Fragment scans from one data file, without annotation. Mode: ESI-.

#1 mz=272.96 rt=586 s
114.98 : 5, 158.99 : 100, 198.95 : 3, 228.90 : 27

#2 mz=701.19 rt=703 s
341.03 : 2, 383.21 : 2, 443.01 : 2, 485.07 : 1, 503.05 : 3, 539.12 : 3, 665.22 : 100

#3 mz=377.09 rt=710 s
215.05 : 8, 341.11 : 100

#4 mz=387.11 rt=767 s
341.12 : 100

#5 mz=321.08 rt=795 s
157.00 : 1, 175.01 : 35, 217.08 : 1, 303.03 : 100

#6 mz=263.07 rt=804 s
127.93 : 100, 133.94 : 2, 153.04 : 2, 171.04 : 2, 196.98 : 2, 215.10 : 7, 227.01 : 4, 245.07 : 36

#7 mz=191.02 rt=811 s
110.90 : 100, 128.96 : 2, 130.91 : 1, 172.92 : 21

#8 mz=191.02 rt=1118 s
86.98 : 1, 110.90 : 100, 128.98 : 2, 130.92 : 1, 146.91 : 1, 172.95 : 19

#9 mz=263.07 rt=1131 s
127.93 : 100, 133.97 : 2, 153.00 : 3, 171.05 : 2, 197.05 : 2, 215.04 : 7, 227.08 : 6, 245.05 : 37

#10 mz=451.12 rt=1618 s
137.05 : 2, 160.97 : 3, 245.17 : 2, 289.09 : 100, 299.06 : 3

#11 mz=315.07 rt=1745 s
107.99 : 5, 109.04 : 8, 120.97 : 1, 122.97 : 1, 135.10 : 1, 150.99 : 5, 152.02 : 35, 152.93 : 100, 162.99 : 9, 164.94 : 13, 176.97 : 2, 179.07 : 2, 181.04 : 4, 195.00 : 4, 206.96 : 4, 219.08 : 1, 225.00 : 9

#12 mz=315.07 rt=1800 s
108.97 : 9, 152.92 : 100

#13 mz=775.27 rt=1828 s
289.18 : 2, 323.22 : 100, 451.13 : 9

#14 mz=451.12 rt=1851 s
136.98 : 1, 160.96 : 3, 245.13 : 2, 289.03 : 100, 299.06 : 3

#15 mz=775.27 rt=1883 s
289.05 : 2, 323.23 : 100, 451.08 : 7

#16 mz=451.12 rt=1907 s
137.01 : 2, 161.01 : 2, 178.97 : 1, 245.21 : 3, 289.07 : 100, 298.95 : 3, 405.23 : 12

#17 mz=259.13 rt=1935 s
127.95 : 100, 129.94 : 2, 223.11 : 5, 241.09 : 61

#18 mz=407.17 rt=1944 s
203.04 : 100, 227.11 : 2, 243.08 : 6, 245.13 : 2, 253.10 : 3, 254.13 : 2, 255.17 : 6, 256.14 : 5, 257.10 : 3, 269.06 : 1, 281.07 : 30, 282.07 : 5, 283.04 : 10, 284.01 : 5, 285.14 : 33, 286.08 : 6, 297.11 : 8, 298.16 : 3, 339.18 : 4, 363.19 : 2, 389.13 : 11, 390.07 : 3

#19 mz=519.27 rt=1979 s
197.15 : 2, 223.16 : 2, 241.16 : 11, 259.08 : 100, 315.04 : 2

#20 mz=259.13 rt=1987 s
127.94 : 100, 130.07 : 1, 223.18 : 5, 241.10 : 58

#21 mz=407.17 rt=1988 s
159.09 : 1, 203.02 : 100, 243.16 : 3, 255.18 : 2, 256.13 : 2, 269.14 : 1, 281.14 : 10, 282.16 : 2, 283.15 : 4, 285.06 : 11, 297.13 : 5, 389.17 : 4

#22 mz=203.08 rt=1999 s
73.84 : 1, 115.93 : 36, 141.99 : 17, 159.01 : 100, 173.05 : 2, 186.07 : 10

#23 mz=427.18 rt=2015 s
381.17 : 100, 381.78 : 1

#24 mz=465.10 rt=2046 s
176.90 : 2, 285.08 : 20, 303.06 : 100, 341.13 : 2, 447.23 : 2

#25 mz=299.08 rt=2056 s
93.09 : 2, 136.97 : 100

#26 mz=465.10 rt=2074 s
177.03 : 2, 285.17 : 24, 303.06 : 100, 340.98 : 3, 447.05 : 3

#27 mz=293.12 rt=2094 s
85.06 : 2, 88.95 : 3, 100.96 : 7, 112.99 : 7, 118.95 : 3, 127.91 : 30, 129.01 : 1, 131.08 : 100, 143.05 : 3, 161.02 : 1, 173.06 : 7, 178.99 : 1, 185.07 : 2, 257.16 : 2, 275.15 : 23

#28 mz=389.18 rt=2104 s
118.93 : 2, 131.04 : 1, 143.02 : 1, 147.08 : 6, 160.88 : 1, 163.13 : 1, 165.15 : 2, 179.06 : 1, 191.11 : 8, 209.16 : 100, 227.07 : 6, 260.25 : 1, 342.90 : 1, 371.20 : 26

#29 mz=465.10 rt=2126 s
176.96 : 2, 285.08 : 31, 303.05 : 100, 327.05 : 1, 339.18 : 1, 341.06 : 2, 437.15 : 1, 447.24 : 4

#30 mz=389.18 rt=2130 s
112.89 : 1, 118.98 : 2, 142.98 : 1, 147.03 : 7, 165.16 : 2, 191.05 : 8, 209.18 : 100, 227.14 : 10, 371.24 : 29

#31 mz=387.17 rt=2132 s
113.08 : 2, 119.00 : 3, 142.91 : 2, 163.01 : 100, 190.92 : 4, 193.05 : 2, 207.11 : 2, 209.06 : 3, 225.16 : 2, 341.17 : 2, 369.20 : 26

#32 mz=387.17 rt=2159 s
131.01 : 1, 143.00 : 1, 163.13 : 100, 191.03 : 5, 192.15 : 2, 192.94 : 4, 207.15 : 2, 209.17 : 1, 225.15 : 3, 341.16 : 2, 369.18 : 29

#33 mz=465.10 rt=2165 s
176.99 : 2, 285.13 : 25, 303.15 : 100, 339.17 : 2, 341.20 : 2, 447.21 : 3

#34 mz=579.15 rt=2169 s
203.13 : 2, 205.02 : 2, 245.11 : 7, 289.05 : 100, 408.24 : 1, 426.25 : 1, 427.20 : 2, 469.19 : 3, 560.23 : 2, 561.29 : 1

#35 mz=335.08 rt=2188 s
289.06 : 100

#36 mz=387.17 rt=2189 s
112.86 : 2, 119.10 : 1, 147.04 : 1, 163.05 : 100, 179.07 : 1, 191.06 : 3, 191.86 : 3, 193.04 : 3, 207.09 : 4, 209.27 : 1, 225.16 : 2, 289.16 : 1, 341.14 : 3, 369.23 : 17

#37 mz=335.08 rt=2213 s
289.09 : 100

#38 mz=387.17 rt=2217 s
112.95 : 2, 118.99 : 2, 131.07 : 1, 145.00 : 2, 163.02 : 64, 179.07 : 1, 207.06 : 100, 225.20 : 1, 289.17 : 3, 369.26 : 25, 370.23 : 1

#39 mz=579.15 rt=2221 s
203.15 : 2, 205.09 : 2, 245.14 : 6, 289.07 : 100, 427.14 : 1, 469.12 : 2

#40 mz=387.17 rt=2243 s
113.03 : 2, 119.00 : 2, 143.06 : 1, 162.98 : 49, 207.04 : 100, 225.10 : 3, 369.24 : 25

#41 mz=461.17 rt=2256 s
415.16 : 100

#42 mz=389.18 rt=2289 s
112.90 : 2, 119.04 : 4, 142.93 : 4, 147.16 : 4, 149.09 : 3, 161.02 : 2, 165.14 : 2, 178.75 : 1, 209.15 : 88, 210.21 : 1, 211.09 : 1, 227.13 : 11, 281.07 : 9, 289.28 : 1, 310.95 : 2, 329.14 : 3, 353.25 : 4, 371.27 : 100, 372.16 : 1

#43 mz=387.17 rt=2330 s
113.03 : 4, 118.90 : 4, 130.97 : 1, 143.04 : 6, 145.21 : 1, 146.98 : 2, 160.92 : 1, 163.11 : 100, 165.11 : 1, 179.05 : 3, 190.96 : 2, 192.10 : 1, 193.05 : 2, 207.14 : 31, 209.18 : 5, 225.17 : 20, 279.23 : 4, 339.23 : 1, 341.21 : 8, 343.07 : 1, 369.26 : 34

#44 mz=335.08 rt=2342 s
289.08 : 100, 317.28 : 1

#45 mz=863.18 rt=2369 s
285.03 : 7, 407.12 : 4, 411.09 : 5, 425.10 : 6, 433.13 : 5, 447.09 : 8, 449.06 : 23, 451.06 : 8, 567.08 : 6, 573.09 : 10, 575.22 : 33, 577.18 : 14, 585.07 : 59, 615.14 : 5, 693.24 : 18, 711.16 : 22, 723.08 : 8, 735.06 : 5, 737.03 : 100, 740.03 : 4, 741.10 : 23, 845.18 : 21

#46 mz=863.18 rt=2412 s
407.21 : 5, 413.15 : 8, 433.07 : 7, 447.13 : 12, 449.16 : 28, 567.17 : 9, 573.09 : 23, 574.23 : 12, 575.22 : 49, 577.23 : 10, 585.18 : 71, 615.13 : 7, 692.33 : 7, 693.11 : 24, 710.50 : 7, 711.20 : 34, 723.12 : 7, 735.09 : 14, 737.02 : 100, 740.01 : 6, 741.06 : 18, 845.28 : 16

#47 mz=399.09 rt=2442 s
128.86 : 1, 147.07 : 4, 173.00 : 5, 190.96 : 100, 204.91 : 2, 207.03 : 1, 223.06 : 2, 367.00 : 2, 381.00 : 11

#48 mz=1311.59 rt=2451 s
383.11 : 5, 439.42 : 70, 545.24 : 2, 647.18 : 2, 663.37 : 100, 705.37 : 2, 1293.52 : 1

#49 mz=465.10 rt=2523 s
175.03 : 1, 177.07 : 3, 179.00 : 1, 215.13 : 2, 216.37 : 1, 217.09 : 7, 241.04 : 1, 259.14 : 30, 275.13 : 9, 285.06 : 100, 303.14 : 34, 379.24 : 2, 381.22 : 2, 421.19 : 12, 437.18 : 85, 447.16 : 60

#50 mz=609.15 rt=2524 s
229.13 : 2, 256.46 : 1, 257.17 : 2, 267.07 : 1, 285.03 : 100, 300.20 : 2, 301.14 : 13, 327.10 : 3

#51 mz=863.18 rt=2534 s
285.06 : 7, 405.19 : 5, 407.24 : 10, 411.08 : 7, 425.17 : 6, 433.10 : 4, 447.24 : 11, 449.15 : 8, 451.21 : 7, 573.23 : 15, 575.13 : 11, 577.25 : 17, 585.08 : 53, 615.25 : 6, 693.10 : 14, 711.17 : 21, 723.16 : 11, 735.17 : 14, 737.08 : 100, 740.20 : 6, 741.11 : 23, 845.16 : 17

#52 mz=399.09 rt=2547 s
128.93 : 1, 146.95 : 3, 172.93 : 3, 191.05 : 100, 207.15 : 1, 381.04 : 9

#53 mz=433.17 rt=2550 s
139.08 : 2, 183.00 : 12, 205.16 : 2, 231.12 : 9, 249.11 : 100, 267.11 : 81, 271.11 : 3, 313.12 : 35, 343.20 : 4, 373.12 : 2, 387.26 : 10, 415.24 : 17

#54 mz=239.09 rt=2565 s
177.02 : 3, 193.15 : 6, 195.03 : 100, 221.10 : 7

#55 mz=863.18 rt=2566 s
285.14 : 10, 405.13 : 6, 407.14 : 8, 411.17 : 8, 425.14 : 7, 447.11 : 13, 449.16 : 6, 451.25 : 7, 567.14 : 7, 573.08 : 22, 575.25 : 6, 577.18 : 17, 585.11 : 43, 615.22 : 5, 693.07 : 11, 711.20 : 19, 723.05 : 13, 735.10 : 15, 737.07 : 100, 740.28 : 5, 741.18 : 31, 845.07 : 18

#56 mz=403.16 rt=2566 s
118.79 : 1, 143.02 : 2, 161.06 : 3, 179.01 : 22, 223.01 : 100, 241.13 : 3, 359.22 : 3

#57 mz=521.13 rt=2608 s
317.03 : 1, 340.95 : 3, 342.02 : 4, 361.23 : 1, 478.03 : 100, 478.98 : 1

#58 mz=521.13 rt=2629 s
340.94 : 8, 477.07 : 100

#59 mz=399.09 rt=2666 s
128.98 : 1, 146.99 : 3, 172.94 : 2, 190.92 : 100, 381.08 : 9

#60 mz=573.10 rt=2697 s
245.09 : 2, 283.16 : 9, 285.17 : 3, 323.19 : 4, 325.15 : 2, 327.18 : 2, 349.19 : 2, 407.22 : 1, 409.18 : 2, 420.17 : 3, 447.12 : 100, 451.07 : 2, 463.17 : 3, 471.17 : 3, 472.19 : 3, 485.21 : 2, 487.19 : 5, 489.21 : 3, 511.16 : 11, 529.14 : 45, 531.23 : 2, 555.13 : 12

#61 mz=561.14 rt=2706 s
243.12 : 2, 245.13 : 2, 255.01 : 4, 273.09 : 7, 287.15 : 9, 299.08 : 7, 391.20 : 39, 407.19 : 2, 409.12 : 100, 413.10 : 2, 425.13 : 13, 435.12 : 22, 451.17 : 1, 543.12 : 2

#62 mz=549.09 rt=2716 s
505.15 : 100

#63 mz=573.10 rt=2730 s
255.11 : 2, 283.05 : 9, 285.19 : 3, 323.10 : 4, 325.11 : 2, 327.18 : 2, 349.13 : 2, 367.13 : 2, 420.19 : 3, 421.21 : 3, 447.10 : 100, 451.18 : 2, 463.21 : 2, 471.14 : 2, 472.26 : 3, 485.23 : 2, 487.30 : 4, 489.07 : 2, 511.25 : 9, 529.12 : 43, 531.21 : 2, 555.13 : 11

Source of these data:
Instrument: LTQ-FT
